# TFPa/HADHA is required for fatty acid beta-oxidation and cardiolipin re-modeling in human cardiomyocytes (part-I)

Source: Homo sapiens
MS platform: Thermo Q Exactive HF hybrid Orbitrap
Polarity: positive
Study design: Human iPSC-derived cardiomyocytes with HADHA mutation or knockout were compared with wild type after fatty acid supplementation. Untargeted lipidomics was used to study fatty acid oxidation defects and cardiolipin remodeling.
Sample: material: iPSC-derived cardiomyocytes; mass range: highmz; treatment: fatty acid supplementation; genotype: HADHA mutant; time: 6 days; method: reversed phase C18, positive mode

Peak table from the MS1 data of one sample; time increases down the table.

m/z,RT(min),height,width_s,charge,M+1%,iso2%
1487.9309,8.92,8.8e5,6,1,87,53
1494.4425,8.93,1.3e6,8,1,58,-
1493.9385,8.95,3.7e6,8,1,103,-
1515.9246,8.95,1.9e6,6,1,109,50
1504.9313,8.95,7.0e5,5,2,163,-
1516.4262,8.96,7.9e5,6,2,257,-
1573.8832,8.96,4.7e5,5,1,125,93
1507.4505,8.99,5.6e5,5,2,96,-
1493.0217,8.99,6.1e6,5,1,85,43
1475.9935,8.99,5.7e6,5,1,89,46
1497.9752,8.99,4.4e6,5,1,93,47
1519.9568,8.99,1.5e6,6,1,98,51
1591.4399,8.99,1.2e6,3,1,110,-
1590.4393,8.99,7.6e5,3,-,-,-
1518.4416,8.99,5.4e5,5,2,114,-
1541.9416,9.02,8.0e5,6,1,96,48
1399.9646,9.14,5.9e5,8,1,77,-
1416.9911,9.14,5.6e5,8,1,76,-
1421.9460,9.14,4.6e5,8,1,85,-
1469.9387,9.16,1.0e6,3,1,96,-
1491.9275,9.17,7.8e5,5,1,89,-
1425.9795,9.18,6.7e6,5,1,89,41
1519.0359,9.18,5.4e5,9,-,-,-
1494.4423,9.18,4.6e5,5,1,99,-
1443.0068,9.20,6.9e6,5,1,86,41
1447.9612,9.20,4.3e6,6,1,93,63
1497.9654,9.20,2.2e6,7,-,-,-
1451.9960,9.23,3.8e7,6,1,87,42
1469.0220,9.23,3.7e7,6,1,92,44
1489.9433,9.23,5.6e5,6,1,90,-
1539.0975,9.23,4.9e5,4,1,94,41
1473.9754,9.24,2.4e7,6,1,92,47
1495.9546,9.26,3.6e6,8,1,101,-
1517.9403,9.27,1.9e6,9,1,105,52
1496.4596,9.27,1.2e6,8,1,60,26
1506.9470,9.27,7.6e5,9,2,143,-
1518.4411,9.27,6.7e5,8,2,293,-
1478.0082,9.31,4.3e6,5,1,86,43
1499.9907,9.31,2.6e6,7,1,96,46
1664.4581,9.31,4.9e5,4,1,163,-
1520.4571,9.31,4.5e5,6,2,112,-
1495.0376,9.32,4.3e6,3,1,86,41
1521.9714,9.32,1.0e6,6,1,90,40
1543.9574,9.33,6.2e5,6,1,102,45
1526.0099,9.44,4.8e5,7,1,88,47
1521.0530,9.44,4.7e5,5,1,88,39
1427.9954,9.51,1.5e6,6,1,92,41
1445.0227,9.51,1.5e6,4,1,84,37
1449.9781,9.51,1.1e6,7,1,95,-
1498.4755,9.56,6.4e5,6,1,62,-
1454.0115,9.58,9.2e6,7,1,88,42
1471.0379,9.58,9.1e6,7,1,89,42
1475.9915,9.58,6.4e6,7,1,87,46
1497.9716,9.58,2.5e6,7,1,98,49
1519.9561,9.58,1.7e6,8,1,100,52
1739.4771,9.58,6.2e5,3,1,133,-
1520.4579,9.58,5.8e5,7,2,287,-
1577.9145,9.58,5.1e5,8,1,112,93
1480.0239,9.61,1.2e6,7,-,-,-
1497.0536,9.61,1.2e6,6,1,72,32
1502.0074,9.61,9.6e5,7,1,86,46
1523.9873,9.61,4.8e5,8,1,86,-
1481.0295,9.62,1.0e6,6,1,50,19
1473.0552,9.87,9.8e5,5,1,80,38
1456.0283,9.87,9.7e5,6,1,91,41
1478.0094,9.87,9.3e5,6,1,84,51
1499.9892,9.87,5.7e5,6,1,85,-
1812.5176,10.23,4.8e5,4,-,-,-
1810.5114,10.25,5.7e5,4,1,128,-
1836.5267,10.25,5.3e5,4,1,130,86
1734.4792,10.28,6.1e5,3,1,120,-
1632.4319,10.31,6.7e5,3,1,116,67
1760.4937,10.31,4.8e5,5,1,124,-
1658.4475,10.32,1.2e6,4,1,115,67
1684.4626,10.34,1.8e6,4,-,-,-
1687.4719,10.34,5.0e5,4,1,33,9
1710.4780,10.35,3.1e6,4,1,120,74
1685.4657,10.35,2.1e6,4,1,62,-
1705.5233,10.35,4.6e5,3,1,121,73
1736.4935,10.37,3.6e6,4,1,120,77
1731.5387,10.37,5.3e5,3,1,121,81
1762.5086,10.39,2.7e6,4,1,121,77
1788.5240,10.41,1.2e6,5,1,117,75
1814.5428,10.57,9.2e5,5,1,130,86
1788.5269,10.57,7.5e5,4,-,-,-
1840.5581,10.57,7.4e5,8,1,127,88
1790.5334,10.57,6.1e5,5,1,44,15
1789.5302,10.59,9.5e5,4,-,-,-
1764.5202,10.67,1.2e6,3,1,128,-
1738.5055,10.67,6.1e5,2,1,129,-
1790.5353,10.70,1.0e6,3,1,127,-
1817.5570,10.70,6.9e5,4,-,-,-
1688.4923,10.70,6.1e6,3,1,116,71
1662.4762,10.70,2.0e6,3,1,114,67
1657.5209,10.70,9.9e5,3,1,113,70
1714.5082,10.71,1.0e7,4,1,122,73
1709.5539,10.71,5.4e6,4,1,117,73
1683.5378,10.71,3.4e6,3,1,118,70
1738.5804,10.73,1.5e6,4,1,31,-
1740.5235,10.75,9.5e6,5,1,125,77
1766.5388,10.75,7.9e6,5,1,120,77
1735.5693,10.75,4.7e6,4,1,119,74
1761.5842,10.75,3.3e6,4,1,130,78
1787.6002,10.75,1.2e6,4,1,119,79
1792.5549,10.77,3.9e6,4,1,120,84
1818.5720,10.79,1.0e6,7,1,127,81
1844.5882,10.87,1.1e6,5,1,131,86
1870.6031,10.89,8.0e5,4,1,131,89
1744.5554,11.10,5.1e6,4,1,120,73
1718.5395,11.10,2.0e6,4,1,115,74
1713.5849,11.10,9.8e5,4,1,124,69
1739.6011,11.10,2.5e6,4,1,122,78
1765.6164,11.12,3.3e6,4,1,125,80
1791.6311,11.13,2.4e6,4,1,127,84
1817.6462,11.13,8.5e5,4,1,125,85
1770.5706,11.13,6.8e6,4,1,125,80
1796.5855,11.13,5.1e6,4,1,128,83
1822.6006,11.13,1.9e6,5,1,132,81
1848.6160,11.14,4.8e5,6,1,124,82
1380.2536,11.21,6.2e5,3,1,104,52
1432.2846,11.21,1.6e6,3,1,110,60
1427.3302,11.21,8.0e5,3,1,111,63
1800.6210,11.47,7.7e5,3,1,126,84
1826.6366,11.47,6.8e5,3,1,130,84
1774.6057,11.47,4.7e5,3,1,126,80
1618.4688,11.49,4.8e5,3,1,118,70
1431.1489,11.60,1.0e6,2,-,-,-
1432.5311,11.61,7.7e5,4,-,-,-
1431.3616,11.61,1.9e8,3,1,108,58
1414.3338,11.61,1.1e7,3,1,111,59
1432.1508,11.61,1.3e6,3,1,51,20
1432.5738,11.61,1.0e6,3,1,55,-
1436.3109,11.61,3.7e7,7,1,110,59
1281.0558,12.05,1.5e6,2,1,97,47
1286.0084,12.05,5.5e5,2,1,94,46
1263.1900,12.15,5.4e6,2,1,100,50
1331.2518,12.22,1.8e7,2,1,107,55
1394.1637,12.22,5.3e5,2,1,103,81
1336.1983,12.22,1.1e6,2,1,109,59
1399.3149,12.27,1.1e7,2,1,111,61
1404.2599,12.27,6.7e5,2,1,119,65
1467.3776,12.32,1.9e6,2,1,118,70
